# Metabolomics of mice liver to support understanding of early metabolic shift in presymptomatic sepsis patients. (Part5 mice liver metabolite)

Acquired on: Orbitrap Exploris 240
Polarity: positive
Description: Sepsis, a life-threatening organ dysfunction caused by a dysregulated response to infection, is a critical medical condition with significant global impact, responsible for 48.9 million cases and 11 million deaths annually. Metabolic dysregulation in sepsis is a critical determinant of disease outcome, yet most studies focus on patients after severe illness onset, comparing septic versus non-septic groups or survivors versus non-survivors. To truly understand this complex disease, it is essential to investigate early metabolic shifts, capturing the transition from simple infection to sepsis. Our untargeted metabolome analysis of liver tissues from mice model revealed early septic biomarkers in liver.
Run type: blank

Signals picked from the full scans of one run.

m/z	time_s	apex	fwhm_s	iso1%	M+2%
103.039	435	1.2e6	3	-	-
155.047	435	1.2e6	3	-	-
199.094	435	7.1e5	3	-	-
127.015	435	4.9e5	3	-	-
121.049	435	4.8e5	3	-	-
488.158	435	1.1e6	4	47	-
161.096	436	3.7e6	3	12	-
179.107	436	9.5e5	3	-	-
181.071	436	7.5e5	4	-	-
189.037	436	7.1e5	3	-	-
163.060	436	7.0e5	4	-	-
88.021	437	1.3e6	3	-	-
151.112	437	8.7e5	4	-	-
179.961	437	6.9e5	3	-	-
223.130	437	6.8e5	4	-	-
202.144	437	5.9e5	3	-	-
133.101	437	5.6e5	3	-	-
93.070	437	4.8e5	3	-	-
183.102	437	4.6e5	10	-	-
225.018	437	4.5e5	3	-	-
231.207	437	2.4e6	3	11	-
225.043	437	1.9e6	3	-	-
265.035	437	6.9e5	3	-	-
171.102	437	4.6e5	3	-	-
367.238	438	2.4e6	3	25	-
819.323	438	6.2e5	4	-	-
819.267	438	5.9e5	3	-	-
227.091	438	5.2e5	2	-	-
776.149	438	4.7e5	4	-	-
163.133	439	1.7e7	3	9	-
107.070	439	7.5e6	3	-	-
89.060	439	4.9e6	3	-	-
101.096	439	1.9e6	3	-	-
172.133	439	1.6e6	3	-	-
227.125	439	1.2e6	3	-	-
185.115	439	1.1e6	3	-	-
155.107	439	7.1e5	9	-	-
83.085	439	5.8e5	3	-	-
195.099	439	5.3e5	3	-	-
129.091	441	7.5e5	3	-	-
